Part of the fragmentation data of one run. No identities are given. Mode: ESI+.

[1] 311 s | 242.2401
++++ [over 70%]: m/z 225.2747
+++ [30 to 70%]: m/z 206.2223
++ [10 to 30%]: m/z 79.0609, 142.1411, 167.9722, 182.1724

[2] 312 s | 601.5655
++++ [over 70%]: m/z 301.2925, 584.4543
++ [10 to 30%]: m/z 240.2972, 419.1926, 489.5309, 541.3665, 543.2333, 566.3211, 583.5461
+ [up to 10%]: m/z 161.1874, 222.1551, 255.1494, 299.0984, 306.7499, 309.1653, 313.3789, 342.3097, 347.3490, 353.3690, 447.6572, 460.3988, 463.7783, 488.4106, 516.3082, 519.2667, 521.6064, 570.9567, 575.4312

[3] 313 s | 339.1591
++++ [over 70%]: m/z 142.9392, 339.1593
++ [10 to 30%]: m/z 302.2854, 303.2892
+ [up to 10%]: m/z 91.0548, 246.1997

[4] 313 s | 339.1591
++++ [over 70%]: m/z 302.2798
+++ [30 to 70%]: m/z 303.3112, 321.3543
++ [10 to 30%]: m/z 142.9450
+ [up to 10%]: m/z 277.0067

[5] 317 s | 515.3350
++++ [over 70%]: m/z 377.2296
+++ [30 to 70%]: m/z 506.7963
++ [10 to 30%]: m/z 436.7698, 457.2489, 497.4477, 498.3362
+ [up to 10%]: m/z 272.3428, 321.9391, 339.2155, 416.1338, 459.1829, 485.0909, 496.5299

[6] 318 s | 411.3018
++++ [over 70%]: m/z 117.0593
+++ [30 to 70%]: m/z 393.3909
++ [10 to 30%]: m/z 308.3744
+ [up to 10%]: m/z 165.0674, 261.2307, 307.2430, 323.1352, 337.2783, 339.3230, 353.3094, 369.1172, 373.3047, 374.4462, 375.4397, 383.2507, 394.3018, 397.3370

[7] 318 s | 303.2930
++++ [over 70%]: m/z 242.2398
+++ [30 to 70%]: m/z 303.2907
++ [10 to 30%]: m/z 240.2331, 241.2368
+ [up to 10%]: m/z 220.9727

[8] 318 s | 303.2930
++++ [over 70%]: m/z 242.2822
+++ [30 to 70%]: m/z 241.2823
++ [10 to 30%]: m/z 240.2879

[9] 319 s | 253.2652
++++ [over 70%]: m/z 235.1775
++ [10 to 30%]: m/z 139.1827, 151.1763, 165.1228, 193.0670, 207.0277, 211.1431
+ [up to 10%]: m/z 127.0882, 141.1032, 147.1874, 197.1635, 199.1865

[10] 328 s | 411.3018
++++ [over 70%]: m/z 117.0727
++ [10 to 30%]: m/z 353.3737, 393.3468
+ [up to 10%]: m/z 351.2068, 375.3474, 380.1858, 394.4446

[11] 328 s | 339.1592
++++ [over 70%]: m/z 142.9393, 339.1594
+++ [30 to 70%]: m/z 302.2858
++ [10 to 30%]: m/z 303.2887
+ [up to 10%]: m/z 91.0545, 246.2003

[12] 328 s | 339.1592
++++ [over 70%]: m/z 302.3606
++ [10 to 30%]: m/z 142.9166, 321.4005
+ [up to 10%]: m/z 277.2927

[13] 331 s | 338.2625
++++ [over 70%]: m/z 302.3203
++ [10 to 30%]: m/z 277.3410, 321.3663
+ [up to 10%]: m/z 276.2707, 320.2948

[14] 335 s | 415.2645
++++ [over 70%]: m/z 219.0685, 325.1915
+++ [30 to 70%]: m/z 119.1317, 383.2984, 398.3116
++ [10 to 30%]: m/z 397.3668
+ [up to 10%]: m/z 229.9783, 247.1813, 294.8260, 305.3128, 309.1389, 351.2825, 355.0579, 357.2461, 374.1732, 382.4689, 405.7808

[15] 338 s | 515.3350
++++ [over 70%]: m/z 339.1953, 457.4208, 496.4522, 497.4086
+++ [30 to 70%]: m/z 300.9053, 377.3620, 413.3029, 459.4349
++ [10 to 30%]: m/z 311.1777, 323.2452, 348.3911, 367.2185, 373.3150, 397.2160, 427.2368, 428.4677, 454.7058, 455.3723, 483.3424, 506.9510
+ [up to 10%]: m/z 213.1528, 223.2645, 231.2852, 273.1113, 371.2126, 403.4412, 425.3861, 498.4088

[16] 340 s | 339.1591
++++ [over 70%]: m/z 142.9392, 339.1592
++ [10 to 30%]: m/z 302.2860
+ [up to 10%]: m/z 91.0547, 246.1998, 303.2885

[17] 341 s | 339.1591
++++ [over 70%]: m/z 142.9621
+++ [30 to 70%]: m/z 207.1279, 321.3034
++ [10 to 30%]: m/z 277.9280
+ [up to 10%]: m/z 81.0845, 121.1272, 123.1410, 126.9685, 149.0874, 151.1731, 153.0279, 155.1403, 191.1585, 198.2021, 208.2031, 239.1920, 247.2721, 255.1925, 269.3302, 283.3544, 285.3309, 295.2932, 304.3698, 320.2845

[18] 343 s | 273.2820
++++ [over 70%]: m/z 242.2398, 273.2821
++ [10 to 30%]: m/z 241.2369, 256.2557

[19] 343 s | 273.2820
++++ [over 70%]: m/z 241.2460, 242.2484
++ [10 to 30%]: m/z 255.2534, 256.2531
+ [up to 10%]: m/z 240.3010

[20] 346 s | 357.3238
++++ [over 70%]: m/z 339.3293
+++ [30 to 70%]: m/z 247.1783, 283.3548, 299.3322
++ [10 to 30%]: m/z 121.1143
+ [up to 10%]: m/z 95.0687, 111.1175, 123.0990, 137.0806, 143.0353, 208.2384, 209.1286, 236.2065, 243.0257, 245.1942, 252.2150, 294.3408, 296.2158, 297.2951, 338.2017

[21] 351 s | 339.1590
++++ [over 70%]: m/z 142.9392, 339.1591
+ [up to 10%]: m/z 91.0546, 246.1993, 302.2856

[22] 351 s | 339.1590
++++ [over 70%]: m/z 142.9152
+++ [30 to 70%]: m/z 302.3449, 321.3883
++ [10 to 30%]: m/z 246.2208, 247.2986
+ [up to 10%]: m/z 95.0751, 210.2251, 276.2191, 322.2534

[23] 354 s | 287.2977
++++ [over 70%]: m/z 287.2977
++ [10 to 30%]: m/z 241.2366, 242.2397
+ [up to 10%]: m/z 240.2337

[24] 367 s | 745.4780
++++ [over 70%]: m/z 475.1347
+++ [30 to 70%]: m/z 474.4691, 535.2440, 578.5107, 685.5669, 686.5109, 687.3658
++ [10 to 30%]: m/z 385.1114, 413.3462, 684.9574
+ [up to 10%]: m/z 184.1190, 210.9977, 265.1012, 339.2434, 353.3035, 354.2802, 432.2294, 439.1635, 473.2231, 488.8207, 498.0021, 534.0676, 557.4826, 592.3541, 667.3729, 677.2285, 726.7167, 727.4224

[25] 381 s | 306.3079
++++ [over 70%]: m/z 306.3083
++ [10 to 30%]: m/z 91.0546, 213.2419
+ [up to 10%]: m/z 92.0580, 93.0617, 212.2385, 214.2451

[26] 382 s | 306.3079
++++ [over 70%]: m/z 213.2415
++ [10 to 30%]: m/z 91.0891, 92.0946
+ [up to 10%]: m/z 198.2347, 288.2957

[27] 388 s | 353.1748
++++ [over 70%]: m/z 142.9438, 336.3595
+++ [30 to 70%]: m/z 292.3500
+ [up to 10%]: m/z 184.2097, 219.2532, 308.2161, 334.4093

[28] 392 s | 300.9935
++++ [over 70%]: m/z 300.9937
++ [10 to 30%]: m/z 223.1129, 240.2335
+ [up to 10%]: m/z 145.0657, 165.9788

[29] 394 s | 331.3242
++++ [over 70%]: m/z 270.2713
+++ [30 to 70%]: m/z 269.2683, 331.3264
++ [10 to 30%]: m/z 268.2653

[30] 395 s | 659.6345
++++ [over 70%]: m/z 329.3754, 330.3628, 331.4053, 577.4127, 631.8556, 642.6876
+++ [30 to 70%]: m/z 351.4001, 449.2147, 453.3844, 598.5223, 641.4354, 642.0774
++ [10 to 30%]: m/z 179.2094, 283.0642, 299.1082, 388.7223, 397.3906, 460.3929, 479.6794, 524.5368, 542.4484, 571.4247, 578.2466, 596.2940, 599.4542, 616.5968, 617.5800, 639.7474

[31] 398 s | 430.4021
++++ [over 70%]: m/z 102.1282
+ [up to 10%]: m/z 124.8990, 127.9842, 183.0127, 208.0501, 213.7679, 243.0305, 259.2256, 270.0017, 311.1027, 323.9892, 346.7481, 393.8033

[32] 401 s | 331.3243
++++ [over 70%]: m/z 270.2713
+++ [30 to 70%]: m/z 269.2682
++ [10 to 30%]: m/z 115.0871, 268.2650, 331.3225
+ [up to 10%]: m/z 116.0904, 242.2398

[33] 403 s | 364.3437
++++ [over 70%]: m/z 303.2295
++ [10 to 30%]: m/z 302.2255, 328.3008
+ [up to 10%]: m/z 173.8386, 204.0090, 272.2150, 280.2170, 281.8430, 307.7485, 323.9969, 330.1864

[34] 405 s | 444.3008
++++ [over 70%]: m/z 427.3737
++ [10 to 30%]: m/z 315.0199, 364.3676, 408.4884, 425.5111
+ [up to 10%]: m/z 272.2997, 309.3463, 325.3724, 359.2778, 372.4304, 382.3510, 384.3308, 391.4192, 409.3855, 412.2299, 429.9743

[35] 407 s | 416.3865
++++ [over 70%]: m/z 88.0247, 329.2560
++ [10 to 30%]: m/z 398.1991, 399.3559
+ [up to 10%]: m/z 356.2378, 375.1934

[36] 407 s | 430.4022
++++ [over 70%]: m/z 102.0841
++ [10 to 30%]: m/z 342.0717, 412.3599
+ [up to 10%]: m/z 329.3778, 331.1547, 372.3568, 413.3541

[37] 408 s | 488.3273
++++ [over 70%]: m/z 471.4103
++ [10 to 30%]: m/z 408.2600, 429.1996, 470.3538
+ [up to 10%]: m/z 316.2424, 403.1170, 409.5034

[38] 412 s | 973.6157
++++ [over 70%]: m/z 914.5495
+++ [30 to 70%]: m/z 891.2957, 913.4523, 915.6513
++ [10 to 30%]: m/z 439.2976, 598.4218, 599.3856, 668.6296, 689.0580, 691.4908, 893.5345, 896.4166, 935.6397, 955.7133
+ [up to 10%]: m/z 397.2408, 557.3682, 685.5422, 686.4266, 703.4742, 790.7150, 888.4506, 895.6918, 897.4840, 900.1876, 923.7853, 927.5522, 943.5735, 956.5946

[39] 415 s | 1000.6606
++++ [over 70%]: m/z 913.6978
+++ [30 to 70%]: m/z 439.4033, 457.3685
++ [10 to 30%]: m/z 305.2768, 625.6353, 685.3793, 858.6459, 877.6702, 882.4628, 895.5582, 912.9583, 918.4712, 940.5159, 942.5511, 963.4584
+ [up to 10%]: m/z 309.3745, 524.1152, 539.4667, 626.3680, 641.3383, 667.4598, 745.8020, 785.2072, 860.8691, 868.4178, 914.7456, 954.7986, 957.7831

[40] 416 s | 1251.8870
++++ [over 70%]: m/z 877.4363
+++ [30 to 70%]: m/z 876.7314, 1135.7471, 1169.5627, 1191.5875, 1222.6484, 1230.0739
++ [10 to 30%]: m/z 398.2398, 781.2850, 865.7379, 875.7694, 898.5923, 907.8436, 917.4200, 1087.7581, 1133.6608, 1163.4064, 1166.0341, 1166.6864, 1171.9744, 1192.5205, 1205.5432, 1207.1779, 1216.1987, 1217.8054, 1221.6421, 1232.6379, 1233.7928

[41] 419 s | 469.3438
++++ [over 70%]: m/z 411.1503
++ [10 to 30%]: m/z 117.0374, 452.5101
+ [up to 10%]: m/z 331.1826, 451.3115

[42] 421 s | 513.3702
++++ [over 70%]: m/z 375.3619, 455.1972
++ [10 to 30%]: m/z 271.3099, 495.5828, 496.5403
+ [up to 10%]: m/z 373.2373, 397.3391, 453.0120, 453.8762

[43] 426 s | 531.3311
++++ [over 70%]: m/z 135.0809
++ [10 to 30%]: m/z 146.9830, 192.1063, 204.0063, 238.8882, 318.8530
+ [up to 10%]: m/z 133.0861, 180.1347, 244.2842, 254.2519, 320.9802, 424.6614, 487.3584, 497.6506

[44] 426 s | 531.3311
++++ [over 70%]: m/z 473.2760
++ [10 to 30%]: m/z 359.2979, 389.3149, 390.2921, 471.3400, 472.4933, 485.2895, 513.4191
+ [up to 10%]: m/z 360.1527, 486.2694, 512.3833, 514.3411, 522.8169

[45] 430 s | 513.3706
++++ [over 70%]: m/z 375.3817
+++ [30 to 70%]: m/z 455.3539
++ [10 to 30%]: m/z 495.4025

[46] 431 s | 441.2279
++++ [over 70%]: m/z 432.0931
+++ [30 to 70%]: m/z 315.1451
++ [10 to 30%]: m/z 423.3283
+ [up to 10%]: m/z 337.3043, 381.3073, 400.2069, 422.2196, 431.0020, 432.8130

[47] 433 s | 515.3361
++++ [over 70%]: m/z 295.1739
++ [10 to 30%]: m/z 277.1632
+ [up to 10%]: m/z 135.0810, 184.0742

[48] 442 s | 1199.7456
++++ [over 70%]: m/z 1141.5310
++ [10 to 30%]: m/z 667.5903, 685.3484, 704.5161, 803.6767, 812.8442, 913.7012, 918.2243, 1041.6869, 1114.2803, 1123.7683, 1156.3534, 1162.1578
+ [up to 10%]: m/z 520.6340, 539.3349, 649.5996, 691.2441, 745.4514, 895.5085, 896.8448, 899.4917, 910.7960, 923.0267, 991.7158, 1083.5442, 1095.5865, 1131.0204, 1181.4491

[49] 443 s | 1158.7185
++++ [over 70%]: m/z 1141.5742
++ [10 to 30%]: m/z 913.4715, 1123.6395
+ [up to 10%]: m/z 457.2263, 667.4229, 685.3685, 895.6114, 1041.6155

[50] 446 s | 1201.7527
++++ [over 70%]: m/z 1141.6349
+++ [30 to 70%]: m/z 783.5436, 1116.4202, 1119.5112, 1145.8114, 1183.5103
++ [10 to 30%]: m/z 518.5095, 775.6813, 812.4258, 837.4071, 879.9780, 953.7225, 1030.7998, 1035.0970, 1074.3618, 1096.0176, 1098.4651, 1105.6608, 1118.0502, 1140.3746, 1142.7695, 1143.4584, 1144.4415, 1157.2543, 1158.1194
+ [up to 10%]: m/z 751.5931, 923.6482, 1133.6158

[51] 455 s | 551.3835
++++ [over 70%]: m/z 146.9824, 492.3095
+++ [30 to 70%]: m/z 346.3345
++ [10 to 30%]: m/z 551.3828
+ [up to 10%]: m/z 368.3169

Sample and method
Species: Homo sapiens
Instrument: LTQ Orbitrap Velos
Sample: strain: HEK293T; time: 48 h; treatment: viral protein orf9b plasmid; material: cells
Project: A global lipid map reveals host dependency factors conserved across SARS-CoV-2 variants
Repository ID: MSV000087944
